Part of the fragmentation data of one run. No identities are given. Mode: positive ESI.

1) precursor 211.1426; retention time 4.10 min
Ion m/z:
211.1405,183.1428,86.0992,193.1252,98.0572,182.1164,192.1084,97.0591,105.0196,168.1297,170.0811
norm. int.:
100.0,11.6,7.1,6.3,5.9,5.8,5.7,5.0,4.3,3.7,2.0

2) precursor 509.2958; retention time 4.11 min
Ion m/z:
281.1478,394.2301,229.1495,245.1105,230.1591,322.1908,395.2490,116.0663,507.2225,255.1185,136.0628,342.1895,227.0844,399.1454
norm. int.:
100.0,56.3,39.5,34.1,32.3,20.7,20.1,17.9,17.9,17.5,17.0,16.6,16.2,15.5

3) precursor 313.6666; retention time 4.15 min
Ion m/z:
273.1344,116.0697,301.1298,206.0555,274.1374,183.1498,160.0530,178.0601,86.0988,188.0422,200.1693,302.1328,117.0718,273.0734
norm. int.:
100.0,67.9,39.7,35.5,27.1,16.9,11.3,11.2,9.8,9.3,8.5,7.3,6.0,6.0

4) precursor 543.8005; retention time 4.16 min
Ion m/z:
116.0699,229.1521,207.1048,217.0999,207.0731,215.1413,533.2537,542.2942,261.1318,296.1001,263.1393,337.1650,200.1394,208.1148
norm. int.:
100.0,52.8,23.7,22.9,20.3,20.1,20.1,19.3,18.9,18.0,17.0,16.9,16.7,15.7

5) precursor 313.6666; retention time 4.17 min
Ion m/z:
116.0692,273.1343,301.1286,206.0554,200.1648,178.0596,274.1404,274.1180,211.1409,207.0614,117.0747,183.1540,86.1001,295.2216
norm. int.:
100.0,97.7,67.8,25.4,21.0,17.8,14.7,11.6,10.8,10.4,9.1,8.9,8.5,8.0

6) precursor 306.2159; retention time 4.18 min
Ion m/z:
306.2125,259.1489,244.1161,217.1145,194.1393,279.1870,165.1411,201.1213,278.2058,295.0659,250.2387,304.1062,232.1083,287.0818
norm. int.:
100.0,23.5,16.9,15.6,14.1,13.0,12.0,11.8,11.8,11.5,11.0,11.0,9.7,5.6

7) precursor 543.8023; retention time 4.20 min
Ion m/z:
116.0700,229.1508,233.1375,230.1565,261.1327,117.0722,365.1600,207.1075,183.1473,386.1822,244.1224,218.0889,358.1817,337.1676
norm. int.:
100.0,39.1,17.9,11.6,11.4,9.9,7.9,7.1,5.8,5.8,5.6,4.9,4.7,4.5

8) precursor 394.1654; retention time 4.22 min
Ion m/z:
394.1643,304.1336,334.1375,305.1417,307.1632,330.1368,234.0372,319.1083,234.0695,194.0338,238.0879,316.1406,168.0770,193.1652
norm. int.:
100.0,50.4,31.9,24.1,20.1,19.8,18.5,18.2,17.2,16.6,16.1,16.1,14.5,14.2

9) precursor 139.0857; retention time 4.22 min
Ion m/z:
139.0837,121.0762,110.0868,109.0801
norm. int.:
100.0,34.1,11.8,8.6

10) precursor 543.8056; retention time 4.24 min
Ion m/z:
229.1542,116.0714,215.1372,261.1398,360.1945,233.1336,193.1408,117.0745,116.0310,270.1748,147.1017,133.0836,287.9991,383.2274
norm. int.:
100.0,97.8,42.9,40.0,26.1,24.9,20.5,20.0,19.5,17.6,16.3,16.1,15.6,15.4

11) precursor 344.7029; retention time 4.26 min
Ion m/z:
249.1580,244.1244,250.1682,221.1579,245.1389,147.0707,300.1841,86.0956,223.1791,130.0459,193.1625,233.1327,203.0927,154.0771
norm. int.:
100.0,67.7,36.6,32.8,30.6,28.1,27.2,26.8,26.4,26.0,25.5,25.5,24.7,23.8

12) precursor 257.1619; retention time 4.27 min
Ion m/z:
257.1606,227.1526,197.1270,163.0730,239.1420,196.1128,211.1393,144.0959,230.1144,169.1297,239.0895,210.9745
norm. int.:
100.0,16.8,14.1,13.0,9.8,9.5,9.2,9.1,8.8,8.4,7.6,5.3

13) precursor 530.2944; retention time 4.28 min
Ion m/z:
229.1534,530.2984,244.1336,211.1466,528.2790,243.1474,273.1298,120.0799,234.1004,316.1092,343.1736,224.0947,237.1234,269.1177
norm. int.:
100.0,34.9,27.1,26.1,25.9,20.5,18.1,17.6,17.1,16.8,16.8,16.6,15.6,15.1

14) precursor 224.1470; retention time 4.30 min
Ion m/z:
214.9929,182.9842,200.9763,208.0909
norm. int.:
100.0,95.7,82.9,72.3

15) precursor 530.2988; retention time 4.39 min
Ion m/z:
530.2993,229.1499,227.1183,527.3436,297.1614,389.1618,283.1008,120.0818,222.1543,133.0410,215.1357,116.0729,302.0899,512.2671
norm. int.:
100.0,90.9,28.6,25.6,22.9,22.6,21.9,21.2,20.9,20.5,20.2,19.9,19.9,19.9

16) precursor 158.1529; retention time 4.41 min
Ion m/z:
158.1535,158.1179,157.0332,158.0555
norm. int.:
100.0,24.2,11.4,10.5

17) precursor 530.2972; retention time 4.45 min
Ion m/z:
229.1508,530.2999,376.2098,253.1329,246.0727,200.1082,203.0936,515.2411,221.1436,176.0860,215.1036,246.1305,187.1081,252.0814
norm. int.:
100.0,56.2,21.3,18.6,16.6,16.1,15.9,15.9,15.6,15.2,14.4,14.4,14.2,14.2

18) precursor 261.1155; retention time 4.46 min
Ion m/z:
261.1123,124.0792,136.0757,195.1897,192.1365,133.1065,144.9949,175.1184
norm. int.:
100.0,25.2,17.0,16.3,14.3,13.9,12.9,5.1

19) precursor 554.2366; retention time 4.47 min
Ion m/z:
292.1098,264.1111,230.1128,293.1049,264.1387,229.1540,360.1924,291.0478,217.1183,275.0696,344.1333,239.0063,195.0486,182.0753
norm. int.:
100.0,84.6,34.8,32.9,32.0,22.5,20.6,18.8,18.5,18.5,18.5,18.2,17.5,16.9

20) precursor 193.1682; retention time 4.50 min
Ion m/z:
193.1690,177.0832
norm. int.:
100.0,18.4

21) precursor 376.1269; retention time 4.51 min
Ion m/z:
376.1271,136.9391,330.1351,190.0869,273.0646,318.0052,276.9061,289.1555,167.0655,133.0910,360.1223,360.2122,185.0571,228.1350
norm. int.:
100.0,29.6,26.8,20.4,20.2,16.8,15.7,15.5,15.2,14.6,13.8,13.0,12.7,12.7

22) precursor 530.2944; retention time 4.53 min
Ion m/z:
229.1554,530.2960,177.1099,299.1587,155.0785,511.2184,185.0522,101.0924,269.0982,367.2379,341.2226,365.1013,521.2980,133.0861
norm. int.:
100.0,67.3,27.1,23.2,21.3,16.7,15.5,14.3,14.3,14.0,13.8,13.8,13.8,13.1

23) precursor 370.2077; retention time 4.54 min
Ion m/z:
229.1549,273.1348,301.1256,183.1480,230.1569,274.1372,211.1386,273.0931,206.0534,86.0952,188.0455,179.0704,132.0996,302.1238
norm. int.:
100.0,66.4,66.0,21.1,13.1,9.6,9.2,8.1,7.8,5.6,5.6,4.9,4.7,4.1

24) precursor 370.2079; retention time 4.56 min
Ion m/z:
273.1339,229.1548,301.1296,274.1301,188.0452,204.2089,206.0445,207.0640,132.1080,178.0594,230.1494,183.1481,217.0796,160.0457
norm. int.:
100.0,81.7,57.0,27.7,17.7,13.3,12.4,12.2,11.4,10.8,9.8,9.3,8.8,8.4

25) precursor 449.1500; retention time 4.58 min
Ion m/z:
393.0826,337.0246,229.1558,236.1158,228.1286,131.0466,257.0498,336.9612,235.1519,318.1487,336.9236,244.1138,393.0140,374.2337
norm. int.:
100.0,78.9,29.0,24.2,23.5,21.8,21.8,20.8,20.5,19.8,18.4,17.4,17.4,16.7

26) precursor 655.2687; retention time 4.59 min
Ion m/z:
655.2715,537.2480,596.2392,464.2204,116.0699,652.4028,596.2697,344.1840,582.2564,597.2834,465.2210,523.2427,581.2360,329.2050
norm. int.:
100.0,23.5,14.4,14.2,14.0,9.8,9.6,8.7,7.4,7.0,6.8,6.2,6.2,5.4

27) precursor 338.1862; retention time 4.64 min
Ion m/z:
229.1012,335.1664,171.1217,235.1648,237.1009,185.1323,266.1655,248.8981,190.1020,285.1870,309.1340,219.1251,283.1476,319.2119
norm. int.:
100.0,81.3,75.5,62.8,61.6,60.5,57.0,54.6,53.5,52.3,48.8,47.7,45.3,44.2

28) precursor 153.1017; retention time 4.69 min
Ion m/z:
153.1013,128.9911
norm. int.:
100.0,14.3

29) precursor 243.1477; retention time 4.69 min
Ion m/z:
225.1148,183.1385,202.1429,86.0408,243.1501,237.1016,132.1003,198.1491,238.0929
norm. int.:
100.0,70.4,66.2,64.8,64.8,57.8,56.3,50.7,49.3

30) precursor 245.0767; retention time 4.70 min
Ion m/z:
245.0745,223.9309,189.1012,198.1750,220.0487
norm. int.:
100.0,12.9,11.8,11.0,10.5

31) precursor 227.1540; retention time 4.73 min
Ion m/z:
227.1534,209.0937,91.0555,225.1149,224.0897,181.1036,183.1127,211.0946
norm. int.:
100.0,17.8,14.0,12.4,11.6,10.2,10.2,10.2

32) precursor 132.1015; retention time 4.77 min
Ion m/z:
132.1024,89.0601
norm. int.:
100.0,20.3

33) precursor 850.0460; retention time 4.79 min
Ion m/z:
807.9888,850.0499,808.9973,543.9512,524.9574,245.0999,675.9883,489.9376,807.9116,175.9834,603.9825,359.9554,429.3739,563.9686
norm. int.:
100.0,35.6,31.8,11.6,9.3,8.8,8.8,8.6,7.3,6.7,6.7,6.6,6.3,6.2

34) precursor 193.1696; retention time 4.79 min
Ion m/z:
137.1079,170.9574,151.0030,151.1194,171.9602
norm. int.:
100.0,87.7,67.1,61.6,45.2

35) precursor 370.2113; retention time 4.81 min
Ion m/z:
229.1553,273.1321,301.1249,206.0539,189.0765,188.0469,211.1375,345.2085,302.1309,259.1210,331.2026,275.1458,347.0041,226.1543
norm. int.:
100.0,59.3,30.8,19.3,12.8,12.6,12.1,11.7,10.8,10.6,10.3,10.1,10.1,9.9

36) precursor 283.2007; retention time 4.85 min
Ion m/z:
283.2003,255.2018,255.2235,124.1115,163.0814,193.1016,141.1374,257.0684,203.1336,266.9788,255.8519,197.2227,251.1229
norm. int.:
100.0,10.7,10.2,9.0,8.5,7.2,6.6,6.0,5.3,4.2,3.3,3.2,2.3

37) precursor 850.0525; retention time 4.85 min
Ion m/z:
807.9991,809.0043,675.9880,471.9504,227.9200,198.1372,451.9518,563.9781,230.1107,133.0857,189.1499,239.0718,408.2220,250.8941
norm. int.:
100.0,11.6,11.1,9.3,8.7,7.9,7.6,7.3,7.2,6.6,6.6,6.3,6.3,6.1

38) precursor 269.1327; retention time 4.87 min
Ion m/z:
269.1343,153.0197,211.1436,267.1639,251.1953,217.9706,213.1236,223.1064,248.0793
norm. int.:
100.0,10.3,7.8,7.8,6.5,5.4,4.4,4.4,3.1

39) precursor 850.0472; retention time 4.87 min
Ion m/z:
808.0036,809.0198,675.9868,319.9440,299.9245,519.5999,556.1013,320.9232,276.9999,387.1405,656.9684,341.1829,349.9704,333.1598
norm. int.:
100.0,24.6,22.8,20.3,13.9,12.5,11.2,10.5,9.6,9.6,9.6,9.1,8.9,7.6

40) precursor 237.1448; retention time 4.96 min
Ion m/z:
237.1450,179.1029,123.1090,233.1050,182.0396
norm. int.:
100.0,18.0,15.4,14.1,8.2

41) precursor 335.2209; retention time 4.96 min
Ion m/z:
182.0866,91.0577,160.9629,331.1146,290.1553,291.1507,166.0933,253.0338,333.1512,310.9120,331.2242,313.2144
norm. int.:
100.0,97.0,88.1,77.6,76.1,68.7,59.7,53.7,40.3,29.9,29.9,23.9

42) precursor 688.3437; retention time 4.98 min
Ion m/z:
211.1430,326.1971,573.2754,116.0714,183.1497,268.0679,335.1415,460.1902,251.0575,363.1533,252.1360,688.3406,95.0496,229.0817
norm. int.:
100.0,86.9,82.2,54.5,53.4,42.6,39.4,29.7,27.7,23.9,23.3,23.3,23.0,23.0

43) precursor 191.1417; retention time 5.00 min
Ion m/z:
191.1400,135.0775,149.0948,107.0503,121.0643,136.0796,150.0984,135.0456,163.1133,122.0658,149.0490,150.0673
norm. int.:
100.0,27.4,14.6,13.8,5.5,3.5,2.6,1.7,1.6,1.5,1.4,1.4

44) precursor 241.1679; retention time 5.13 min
Ion m/z:
241.1686,226.1457,197.1333,225.1391,237.2529,237.1606
norm. int.:
100.0,3.4,2.9,2.8,2.7,1.9

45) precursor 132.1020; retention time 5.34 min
Ion m/z:
132.0996,86.0963
norm. int.:
100.0,79.0

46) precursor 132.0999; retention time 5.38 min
Ion m/z:
132.0999,86.0974,87.0966,86.0664
norm. int.:
100.0,31.8,10.8,9.0

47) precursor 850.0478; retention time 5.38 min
Ion m/z:
808.0003,850.0549,808.9938,675.9800,810.0100,563.9606,276.9672,523.9801,543.9554,243.9329,565.8146,296.8129,309.0660,809.9326
norm. int.:
100.0,35.8,20.4,13.7,12.6,12.2,10.6,8.6,7.4,7.3,6.5,6.4,6.2,6.2

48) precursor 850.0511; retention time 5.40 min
Ion m/z:
808.0021,850.0403,808.9985,319.9351,675.9918,236.9636,243.9483,345.1822,446.7221,461.1878,401.8954,248.8812,291.1004,295.1416
norm. int.:
100.0,26.5,14.7,9.2,8.8,8.4,8.0,7.4,6.3,6.0,5.8,5.6,5.6,5.3

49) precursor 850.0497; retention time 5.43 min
Ion m/z:
808.0045,850.0500,808.9998,543.9685,437.1960,411.9348,228.9013,371.9354,675.8965,283.0035,655.9606,807.8860,335.9372,221.9441
norm. int.:
100.0,54.3,21.2,10.9,10.7,10.6,9.1,8.0,7.6,7.0,6.8,6.5,6.2,6.1

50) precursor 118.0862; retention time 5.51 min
Ion m/z:
118.0873,117.8449
norm. int.:
100.0,10.6

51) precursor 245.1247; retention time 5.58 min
Ion m/z:
142.9474
norm. int.:
100.0

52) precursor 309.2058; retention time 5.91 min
Ion m/z:
221.1184,115.0401,253.1389,175.1108,175.0928,85.0303,231.1617,193.1209,277.1736,209.8358,176.1137,203.1026,263.1976,197.0842
norm. int.:
100.0,90.8,39.9,33.1,29.0,26.4,25.0,21.0,20.1,17.0,15.8,15.2,14.7,13.5

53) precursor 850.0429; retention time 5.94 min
Ion m/z:
807.9996,850.0537,675.9865,331.1753,809.0197,675.9747,411.9427,655.9813,237.9485,319.9217,431.9389,584.9640,543.9175,185.9449
norm. int.:
100.0,43.3,19.3,16.7,15.4,13.3,11.5,10.8,7.8,7.8,7.8,7.8,7.3,7.1

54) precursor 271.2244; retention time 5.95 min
Ion m/z:
217.1991,143.1082,101.0592,125.1214,255.0531,253.2465,113.0904,194.1414,236.2040,238.1727,175.8775
norm. int.:
100.0,87.7,65.4,65.4,60.5,56.8,50.6,50.6,44.4,39.5,16.0

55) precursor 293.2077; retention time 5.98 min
Ion m/z:
293.2039,233.1229,268.8716,246.1584,277.1963,232.0816,221.0920,251.1174,233.0293
norm. int.:
100.0,16.4,13.5,13.3,13.3,13.0,11.5,11.2,9.1

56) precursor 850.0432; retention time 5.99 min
Ion m/z:
807.9993,808.9930,850.0432,675.9785,809.0447,543.9492,676.9836,225.9304,450.9232,807.8910,357.9102,563.9722,416.9259,453.9203
norm. int.:
100.0,29.0,27.3,18.8,16.1,13.5,9.7,9.3,9.3,8.5,8.2,7.9,7.5,7.5

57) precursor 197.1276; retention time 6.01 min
Ion m/z:
197.1253,169.1233,170.1440,180.1047,169.9456,190.9651,98.9876
norm. int.:
100.0,11.3,7.8,6.4,3.9,3.3,1.7

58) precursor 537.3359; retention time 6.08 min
Ion m/z:
537.3391,157.0867,293.2050,227.1251,183.1568,213.1390,344.8555,420.7253,425.2054,292.9171,242.2844,495.0191,166.0565,339.0377
norm. int.:
100.0,10.9,6.9,6.5,6.1,6.1,5.8,5.2,4.9,4.7,4.2,4.2,3.9,3.4

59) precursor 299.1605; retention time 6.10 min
Ion m/z:
299.1602,239.0160,257.2448,97.1002,213.1634,207.1810,282.2200,214.0480,297.2048,281.2367
norm. int.:
100.0,15.3,14.1,12.1,12.1,10.3,9.8,8.8,7.0,3.5

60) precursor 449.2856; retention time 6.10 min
Ion m/z:
449.2860,337.1291,251.1608,335.1121,285.0806,411.0118,171.0397,319.0971,377.2006,233.1017,263.1175,355.9739,172.0768
norm. int.:
100.0,17.2,15.4,15.0,13.0,11.6,11.2,9.8,9.8,8.7,7.4,7.2,4.7

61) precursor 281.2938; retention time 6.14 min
Ion m/z:
281.2925,238.1187,235.0837,279.2008,257.8972
norm. int.:
100.0,12.0,10.5,9.7,8.9

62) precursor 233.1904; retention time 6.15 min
Ion m/z:
163.1134,135.0755,107.0467,177.1266,222.0207
norm. int.:
100.0,82.2,21.3,19.3,9.6

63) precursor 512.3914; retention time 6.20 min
Ion m/z:
512.3854,312.2895,255.2316,256.2320,313.2805,256.1265,117.0659,245.0424,246.1140,317.2156,299.9300,255.1853,244.1286,298.0586
norm. int.:
100.0,77.9,47.0,20.7,13.0,12.3,12.1,10.7,10.7,9.5,9.3,8.8,8.5,7.9

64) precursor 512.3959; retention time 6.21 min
Ion m/z:
312.2850,313.2879,255.2238,256.2300,207.0161,181.0995,233.1299,339.3122,217.1358,280.8430,105.0681,273.2300,456.3195,272.2538
norm. int.:
100.0,92.3,91.5,35.3,33.6,32.8,32.8,24.7,23.8,22.5,19.1,18.3,17.4,16.6

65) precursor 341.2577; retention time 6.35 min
Ion m/z:
341.2578,301.1385,229.1289,285.1933,242.1500,311.2137,228.1938,255.1348,319.0466,298.2149,241.1306,253.0685,283.1735,282.1615
norm. int.:
100.0,10.5,9.1,8.3,4.7,4.6,4.3,3.9,3.7,3.6,3.6,3.6,3.4,2.7

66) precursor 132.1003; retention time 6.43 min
Ion m/z:
132.1031,86.1023
norm. int.:
100.0,18.4

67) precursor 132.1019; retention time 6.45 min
Ion m/z:
132.1011,86.0941
norm. int.:
100.0,19.8

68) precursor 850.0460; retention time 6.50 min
Ion m/z:
808.0029,850.0455,234.9652,245.9463,357.9574,317.9368,807.8661,809.0272,248.9223,241.9590,563.9392,655.9106,309.1059,421.9732
norm. int.:
100.0,32.0,16.0,14.3,13.6,12.1,12.1,11.2,10.2,10.0,9.8,9.3,8.8,8.7

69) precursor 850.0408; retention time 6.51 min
Ion m/z:
808.0012,850.0388,809.0063,675.9731,676.9841,422.0034,284.9189,320.9167,521.0913,378.0034,326.9861,235.9865,471.9120,583.9575
norm. int.:
100.0,35.0,19.5,17.8,11.6,11.2,9.7,9.4,9.1,8.0,7.5,7.0,7.0,6.4

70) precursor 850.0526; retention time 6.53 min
Ion m/z:
808.0065,809.0106,850.0587,431.9593,503.9521,372.7875,299.9279,256.9568,212.1323,495.9509,563.9520,807.8636,297.8931,337.1983
norm. int.:
100.0,35.9,31.5,27.2,23.3,19.3,19.1,14.6,14.1,13.7,13.0,13.0,12.8,12.2

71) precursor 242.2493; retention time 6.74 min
Ion m/z:
242.2509,225.1875,196.1300,197.1227
norm. int.:
100.0,7.9,7.7,4.9

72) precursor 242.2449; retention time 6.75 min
Ion m/z:
242.2461,184.1749
norm. int.:
100.0,11.9

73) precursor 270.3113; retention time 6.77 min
Ion m/z:
270.3080,233.2340,107.0868,229.0968,188.8781,195.1829,159.1670,212.1443,255.1217
norm. int.:
100.0,17.2,10.8,9.0,6.6,6.4,5.1,4.2,4.0

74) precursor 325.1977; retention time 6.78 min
Ion m/z:
325.1929,211.1431,323.2586,289.2157,285.2504,278.8720,267.1622,182.9912,288.9495,244.1096,323.2375,285.2769,265.2026,269.1442
norm. int.:
100.0,20.1,20.1,18.3,18.0,16.1,15.8,13.9,13.9,13.3,13.3,11.5,11.1,10.2

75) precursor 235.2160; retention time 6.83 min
Ion m/z:
235.2158,212.9375,127.1254
norm. int.:
100.0,15.7,4.4

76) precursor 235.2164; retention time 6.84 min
Ion m/z:
235.2132,132.9901
norm. int.:
100.0,9.1

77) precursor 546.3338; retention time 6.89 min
Ion m/z:
487.2957,375.1678,263.0480,319.1060,488.3054,431.2218,431.2473,376.1739,489.3144,197.0784,319.0562,433.2461,267.9701,509.1888
norm. int.:
100.0,63.4,58.8,42.3,38.7,20.5,20.5,11.0,8.9,8.8,8.6,6.9,6.4,6.4

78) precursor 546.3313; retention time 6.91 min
Ion m/z:
487.3016,319.1096,375.1682,431.2295,263.0469,376.1760,320.1152,432.2387,488.3052,487.1548,319.0775,449.1836,509.2807,323.1656
norm. int.:
100.0,65.8,59.4,51.4,31.1,28.4,19.9,19.7,16.5,14.8,11.6,11.6,9.6,9.0

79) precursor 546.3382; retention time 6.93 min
Ion m/z:
487.2964,375.1748,263.0472,319.1035,488.2939,431.2319,432.2401,489.2903,376.1746,273.1009,376.1127,250.1929,488.3394,264.0574
norm. int.:
100.0,62.3,29.4,27.8,24.0,15.7,14.9,11.3,9.6,7.5,7.1,6.5,6.3,6.2

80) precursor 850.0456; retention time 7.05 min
Ion m/z:
808.0059,808.9969,299.9273,319.9252,284.1166,245.9491,808.9341,807.8292,324.9174,675.9491,447.8130,790.0055,341.9105,347.9791
norm. int.:
100.0,22.6,17.3,13.8,10.5,10.3,9.9,9.2,8.6,8.6,8.5,8.3,7.7,7.7

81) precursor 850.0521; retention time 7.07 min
Ion m/z:
808.0009,850.0612,809.0164,807.9349,299.9394,175.9924,766.9586,411.9012,808.9306,245.9433,676.9861,501.0118,847.9224,267.0325
norm. int.:
100.0,59.5,40.4,21.1,11.7,10.1,10.1,9.9,9.9,9.7,9.7,9.2,9.0,8.8

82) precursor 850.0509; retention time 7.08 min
Ion m/z:
808.0019,850.0389,809.0161,471.9703,675.9980,791.7886,359.9519,543.9250,235.9765,690.2505,583.8796,184.9666,583.9818,509.9995
norm. int.:
100.0,46.1,24.1,13.7,13.6,10.9,10.4,9.6,9.4,9.4,9.2,9.0,9.0,8.9

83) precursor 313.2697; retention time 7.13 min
Ion m/z:
313.2730,240.2429,257.2455,277.2371,256.2655,128.1492,137.1040,239.2076,182.0479,219.1839
norm. int.:
100.0,15.5,15.4,11.6,9.7,6.0,5.8,4.9,4.2,2.6

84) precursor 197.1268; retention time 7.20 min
Ion m/z:
197.1253,169.1188,109.0492,97.0379,180.1450,113.9319
norm. int.:
100.0,17.0,15.6,10.8,9.8,3.3

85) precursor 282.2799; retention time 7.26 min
Ion m/z:
97.1029,265.2482,247.2383,220.1851,142.1042,181.1596,245.2325,261.2290,243.2330,266.2555,107.0884,177.1559,255.2142,164.1494
norm. int.:
100.0,98.4,95.2,51.6,48.4,44.4,42.8,41.3,34.1,34.1,32.5,31.7,29.4,28.6

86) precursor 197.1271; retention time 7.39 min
Ion m/z:
197.1248,170.1310,132.9507,80.9426,186.8207
norm. int.:
100.0,10.4,6.5,2.7,2.3

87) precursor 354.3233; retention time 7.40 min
Ion m/z:
354.3257,331.2992,336.3257,141.1237,125.1289,97.0123,227.2149,97.1037,112.0884,151.1108,245.2269,99.0594,332.2746,331.2190
norm. int.:
100.0,78.2,28.3,25.7,25.4,23.1,22.8,20.8,19.5,19.5,18.9,18.2,18.2,17.9

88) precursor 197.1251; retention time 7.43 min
Ion m/z:
98.0569
norm. int.:
100.0

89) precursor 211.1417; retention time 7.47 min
Ion m/z:
211.1383,183.1507,194.1145,154.0708
norm. int.:
100.0,37.0,10.4,5.5

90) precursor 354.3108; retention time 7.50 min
Ion m/z:
354.3157,331.3014,288.9173,221.1842,97.0458,271.2487,179.1737,331.2425,311.2577,334.0559,254.2147,101.0473,98.0741,352.1996
norm. int.:
100.0,87.5,26.9,20.9,20.2,17.8,16.8,15.5,15.1,14.5,13.8,13.5,13.1,13.1

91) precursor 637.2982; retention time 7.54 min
Ion m/z:
637.3035,581.2418,337.0229,582.2397,393.0769,469.1213,525.1903,394.0899,338.0121,227.0477,189.1645,469.0766,240.0471,526.1758
norm. int.:
100.0,33.3,18.9,12.7,9.7,8.5,6.9,6.7,5.8,5.3,5.1,3.2,3.2,3.1

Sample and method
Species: Staphylococcus saprophyticus
Mass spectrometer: maXis
Material: bacterial culture supernatant extract
Medium: Tryptic Soy Broth
Setting: healthy human skin isolate
Extract: methanol
Project: Staphylococcus healthy skin isolates
